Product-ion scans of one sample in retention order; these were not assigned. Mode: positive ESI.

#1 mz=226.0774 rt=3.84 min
# peak_mz|abundance (%)
153.0538|3
179.0598|36
180.0674|100
181.0737|47
182.0773|3
184.0622|3
208.0615|4
212.0579|12
213.0603|2

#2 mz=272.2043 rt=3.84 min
# peak_mz|abundance (%)
159.0660|30
160.0698|5
168.0838|3
172.0752|15
184.0754|21
185.0828|10
186.0836|4
198.0873|9
270.1851|27
272.2002|100

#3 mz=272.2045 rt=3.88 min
# peak_mz|abundance (%)
159.0652|48
160.0750|7
168.0874|3
172.0752|26
173.0784|10
175.0627|3
184.0750|55
185.0814|24
186.0893|9
270.1843|100

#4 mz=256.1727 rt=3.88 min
# peak_mz|abundance (%)
159.0653|61
160.0757|19
172.0725|46
173.0796|18
182.0980|9
184.0739|47
186.0867|25
224.0990|13
254.1487|15
256.1688|100

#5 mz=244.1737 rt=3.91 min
# peak_mz|abundance (%)
159.0671|70
160.0713|11
168.0806|5
172.0747|21
173.0806|5
184.0758|34
185.0809|14
186.0879|6
242.1531|24
244.1702|100

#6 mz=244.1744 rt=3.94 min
# peak_mz|abundance (%)
130.0645|2
158.0591|3
159.0683|85
160.0717|8
172.0756|24
173.0808|6
244.1708|100

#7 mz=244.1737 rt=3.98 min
# peak_mz|abundance (%)
130.0663|5
145.0501|4
159.0676|77
160.0728|12
172.0744|38
173.0773|5
184.0732|3
186.0880|2
242.1540|2
244.1700|100

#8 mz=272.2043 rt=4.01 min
# peak_mz|abundance (%)
158.0559|11
159.0670|67
160.0706|22
172.0750|56
173.0787|24
184.0750|73
185.0805|35
186.0887|18
198.0914|14
270.1851|100

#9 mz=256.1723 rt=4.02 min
# peak_mz|abundance (%)
159.0649|54
160.0667|16
172.0766|43
184.0731|100
185.0864|20
186.0664|34
188.0640|15
198.0710|13
225.1154|13
254.1670|12

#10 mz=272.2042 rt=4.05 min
# peak_mz|abundance (%)
159.0657|45
160.0715|6
172.0759|25
173.0793|3
184.0740|33
185.0824|12
186.0833|5
198.0895|6
270.1854|47
272.2004|100

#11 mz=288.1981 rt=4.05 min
# peak_mz|abundance (%)
158.0591|14
159.0676|33
160.0720|17
162.0483|11
175.0618|22
184.0730|11
198.0887|16
199.0947|10
286.1811|31
288.1960|100

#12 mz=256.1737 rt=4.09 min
# peak_mz|abundance (%)
119.0857|11
146.0575|12
159.0688|100
160.0736|11
172.0741|28
175.0628|25
184.0750|15
186.0605|27
195.1155|13
200.0945|15

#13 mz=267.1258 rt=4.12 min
# peak_mz|abundance (%)
84.0844|11
159.0678|50
160.0670|11
172.0739|37
173.0871|11
184.0771|100
185.0813|21
186.0963|16
198.0898|14
224.0999|10

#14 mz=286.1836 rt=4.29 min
# peak_mz|abundance (%)
159.0651|69
172.0775|21
175.0600|34
183.0650|16
184.0755|33
186.0560|43
198.0947|30
212.1045|18
284.1916|28
286.1794|100

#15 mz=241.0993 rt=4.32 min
# peak_mz|abundance (%)
179.0595|20
180.0675|91
181.0718|15
193.0746|29
194.0833|100
195.0880|23
207.0537|7
208.0636|42
212.0573|9
226.0715|20

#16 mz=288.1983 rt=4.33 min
# peak_mz|abundance (%)
159.0668|35
162.0564|18
172.0757|18
175.0620|29
184.0747|21
186.0859|10
188.0690|12
198.0889|17
286.1798|48
288.1962|100

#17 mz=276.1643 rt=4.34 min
# peak_mz|abundance (%)
159.0666|10
160.0723|27
161.0726|22
173.0836|16
174.0791|9
175.0617|26
176.0682|18
219.1088|7
273.2044|79
274.1970|100

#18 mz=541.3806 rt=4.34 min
# peak_mz|abundance (%)
185.0781|8
225.1314|4
261.0833|4
268.1754|7
269.2725|5
270.1868|100
271.0746|6
271.1852|24
272.2007|89
273.2018|14

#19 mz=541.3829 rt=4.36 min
# peak_mz|abundance (%)
173.0871|3
185.0869|2
217.0101|3
270.1855|100
271.1867|30
272.2013|92
273.2024|20
274.2111|3
280.0897|5
282.1951|3

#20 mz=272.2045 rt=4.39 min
# peak_mz|abundance (%)
159.0678|42
160.0715|4
168.0808|3
172.0758|20
173.0808|4
184.0752|29
185.0821|13
186.0883|5
270.1859|36
272.2012|100

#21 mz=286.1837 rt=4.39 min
# peak_mz|abundance (%)
159.0683|46
172.0759|17
175.0616|19
184.0752|55
185.0785|20
186.0858|12
188.0749|16
198.0899|56
284.1990|18
286.1795|100

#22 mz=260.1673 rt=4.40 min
# peak_mz|abundance (%)
146.0549|4
147.0654|12
175.0613|75
176.0627|9
186.0535|19
188.0702|5
189.0740|6
244.0675|4
258.1499|9
260.1635|100

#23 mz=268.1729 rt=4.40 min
# peak_mz|abundance (%)
159.0678|37
160.0720|3
168.0788|12
172.0757|17
173.0770|3
184.0755|100
185.0832|45
186.0901|10
198.0904|12
199.0998|3

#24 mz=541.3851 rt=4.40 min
# peak_mz|abundance (%)
187.1124|3
225.1024|3
261.1549|2
270.1844|100
271.1854|23
272.1998|91
273.2021|11
369.0393|2
386.4753|4
395.4866|6

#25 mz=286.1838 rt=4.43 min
# peak_mz|abundance (%)
159.0669|87
172.0773|38
175.0629|22
176.0689|24
184.0731|48
186.0819|20
188.0743|16
198.0928|39
284.2050|52
286.1829|100

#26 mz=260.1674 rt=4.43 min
# peak_mz|abundance (%)
146.0620|5
147.0666|10
148.0741|4
162.0565|3
175.0616|43
176.0668|15
186.0527|20
188.0683|10
258.1456|3
260.1637|100

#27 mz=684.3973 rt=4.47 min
# peak_mz|abundance (%)
171.1466|7
183.1059|9
270.1858|100
271.1837|21
272.2014|59
273.2137|6
294.0845|9
377.3820|6
437.1874|12
487.1243|8

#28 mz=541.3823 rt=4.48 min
# peak_mz|abundance (%)
172.0317|4
184.0300|4
269.2197|4
270.1862|100
271.1871|23
272.2012|98
273.2004|21
376.6889|5
437.1960|4
478.2321|3

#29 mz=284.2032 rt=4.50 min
# peak_mz|abundance (%)
159.0679|33
160.0810|9
172.0720|9
175.0610|13
184.0737|16
186.0888|7
194.0858|12
198.0908|14
212.1054|8
284.2002|100

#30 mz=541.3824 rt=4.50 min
# peak_mz|abundance (%)
270.1858|100
271.1875|18
272.2007|44
273.2059|9

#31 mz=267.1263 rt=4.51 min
# peak_mz|abundance (%)
159.0683|21
168.0792|10
172.0746|15
173.0830|3
184.0750|100
185.0836|47
186.0898|8
198.0891|11
199.0981|4

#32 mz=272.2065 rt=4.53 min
# peak_mz|abundance (%)
159.0686|75
160.0719|8
168.0804|3
172.0757|36
173.0806|8
184.0759|27
185.0823|11
186.0898|6
270.1862|33
272.2033|100

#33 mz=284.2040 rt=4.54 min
# peak_mz|abundance (%)
146.0593|9
159.0677|34
160.0701|10
172.0772|15
184.0702|26
185.0829|11
186.0593|34
188.0704|10
198.0979|10
284.2006|100

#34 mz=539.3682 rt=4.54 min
# peak_mz|abundance (%)
165.9338|3
185.0779|4
212.1081|3
270.1830|100
271.1855|11
272.2001|58
273.2056|9
326.0738|3
502.0938|3
535.0383|3

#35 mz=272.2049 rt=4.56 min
# peak_mz|abundance (%)
159.0679|32
160.0717|4
168.0778|2
172.0764|19
173.0822|4
184.0766|15
185.0832|7
186.0870|4
270.1846|21
272.2015|100

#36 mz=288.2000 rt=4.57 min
# peak_mz|abundance (%)
146.0577|5
159.0665|35
162.0550|15
172.0772|8
175.0617|11
176.0659|6
186.0848|10
188.0730|6
286.1951|7
288.1958|100

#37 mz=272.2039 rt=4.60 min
# peak_mz|abundance (%)
159.0670|40
160.0717|8
168.0757|6
172.0758|14
173.0787|4
175.0605|4
184.0763|15
185.0838|7
270.1850|29
272.2004|100

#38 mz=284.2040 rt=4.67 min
# peak_mz|abundance (%)
159.0681|22
160.0730|17
172.0763|37
175.0622|100
176.0668|24
184.0751|41
185.0820|21
186.0567|69
188.0692|22
192.0712|15

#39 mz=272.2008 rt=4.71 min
# peak_mz|abundance (%)
158.0987|6
159.0674|35
172.0773|14
175.0633|10
184.0755|22
185.0804|9
186.0881|9
188.0690|11
270.1837|43
272.1974|100

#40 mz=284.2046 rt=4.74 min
# peak_mz|abundance (%)
146.0646|15
159.0682|65
172.0764|51
175.0614|25
184.0755|100
185.0826|96
186.0574|76
188.0718|23
198.0930|20
202.0909|14

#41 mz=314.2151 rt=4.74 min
# peak_mz|abundance (%)
158.0569|14
159.0696|39
172.0766|28
175.0565|15
184.0732|34
188.0711|43
198.0829|18
296.1940|15
312.2365|12
314.2122|100

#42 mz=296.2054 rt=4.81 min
# peak_mz|abundance (%)
159.0683|100
172.0750|85
183.0679|34
184.0730|70
185.0791|37
196.0748|42
198.0892|26
210.0923|89
211.0946|33
224.1041|40

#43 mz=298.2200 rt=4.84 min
# peak_mz|abundance (%)
159.0665|100
160.0694|27
172.0749|82
184.0749|75
185.0812|43
186.0920|24
198.0902|29
200.1056|23
211.0967|21
296.2003|63

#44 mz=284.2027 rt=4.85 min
# peak_mz|abundance (%)
147.0679|7
159.0678|13
175.0614|40
186.0529|100
187.0555|9
188.0705|29
189.0700|8
200.0649|7
202.0837|25
214.0892|10

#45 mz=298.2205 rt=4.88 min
# peak_mz|abundance (%)
159.0657|52
160.0736|8
172.0731|41
173.0818|11
174.0603|9
184.0738|100
185.0836|32
186.0889|19
210.0885|8
296.1973|11

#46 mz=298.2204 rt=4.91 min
# peak_mz|abundance (%)
159.0681|42
168.0797|5
172.0762|16
173.0814|5
184.0765|38
185.0819|25
186.0886|9
198.0926|4
296.2015|6
298.2165|100

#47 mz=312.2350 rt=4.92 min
# peak_mz|abundance (%)
146.0574|20
159.0671|50
172.0650|30
175.0627|39
184.0711|22
186.0574|22
189.0704|17
210.0922|15
310.2119|61
312.2318|100

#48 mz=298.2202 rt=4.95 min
# peak_mz|abundance (%)
159.0672|27
160.0753|3
168.0804|3
172.0754|28
173.0824|4
184.0763|39
185.0818|18
186.0869|6
198.0897|8
298.2164|100

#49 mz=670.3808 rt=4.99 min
# peak_mz|abundance (%)
85.0277|19
135.1154|18
153.1233|24
211.1239|19
315.1041|90
333.1191|22
381.2558|100
503.2484|26
527.3154|50
537.2142|26

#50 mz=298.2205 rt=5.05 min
# peak_mz|abundance (%)
159.0676|33
160.0717|3
168.0812|8
172.0765|22
173.0782|4
184.0749|51
185.0826|17
186.0897|10
198.0885|9
298.2164|100

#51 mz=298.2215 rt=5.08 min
# peak_mz|abundance (%)
158.0573|4
159.0678|64
160.0719|4
168.0794|11
172.0751|44
173.0810|5
184.0750|100
185.0824|41
186.0892|14
198.0895|10

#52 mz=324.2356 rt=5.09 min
# peak_mz|abundance (%)
159.0674|90
161.0840|22
172.0757|71
183.0677|22
184.0755|56
185.0826|21
186.0813|22
198.0909|100
200.1007|25
319.0897|17

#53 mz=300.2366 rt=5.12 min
# peak_mz|abundance (%)
159.0670|25
160.0694|2
168.0797|1
172.0762|10
173.0796|2
184.0756|15
185.0829|7
186.0918|3
298.2169|31
300.2326|100

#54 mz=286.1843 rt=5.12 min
# peak_mz|abundance (%)
133.0791|16
146.0593|19
147.0704|17
172.0817|16
174.0551|17
175.0624|100
176.0612|26
186.0556|98
187.0586|23
188.0704|36

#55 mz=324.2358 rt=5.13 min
# peak_mz|abundance (%)
158.0569|8
159.0664|14
160.0723|10
172.0759|26
173.0827|6
183.0690|11
184.0758|28
185.0823|13
198.0925|28
324.2341|100

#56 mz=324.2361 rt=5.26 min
# peak_mz|abundance (%)
159.0652|24
160.0763|12
172.0761|59
183.0672|11
184.0739|28
185.0832|10
186.0915|8
198.0901|37
210.0891|8
324.2326|100

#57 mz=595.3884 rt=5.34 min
# peak_mz|abundance (%)
171.0548|8
199.0858|6
199.1667|8
225.1309|9
229.1077|7
259.1089|8
301.1327|12
381.3546|7
570.7940|8
595.3834|100

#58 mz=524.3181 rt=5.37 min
# peak_mz|abundance (%)
85.0271|19
153.1264|20
203.0199|9
211.1291|42
245.1130|17
357.1872|45
381.2600|100
409.1765|11
410.1720|10
415.2356|12

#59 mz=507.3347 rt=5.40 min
# peak_mz|abundance (%)
81.0668|5
125.0965|5
153.1265|39
154.1277|9
162.0891|6
171.1398|16
172.1404|5
243.1219|5
487.8563|6
507.3303|100

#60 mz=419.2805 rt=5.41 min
# peak_mz|abundance (%)
167.0770|10
213.0745|6
223.0415|8
227.1440|6
275.1401|5
293.1454|6
294.1284|5
307.0238|5
311.2937|10
419.2771|100

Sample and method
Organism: Pseudomonas aeruginosa
Instrument: microTOF LC
Genotype: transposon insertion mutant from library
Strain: PA14
Extract: ethyl acetate/methanol
Title: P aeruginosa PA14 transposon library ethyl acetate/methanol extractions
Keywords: proteomics
MassIVE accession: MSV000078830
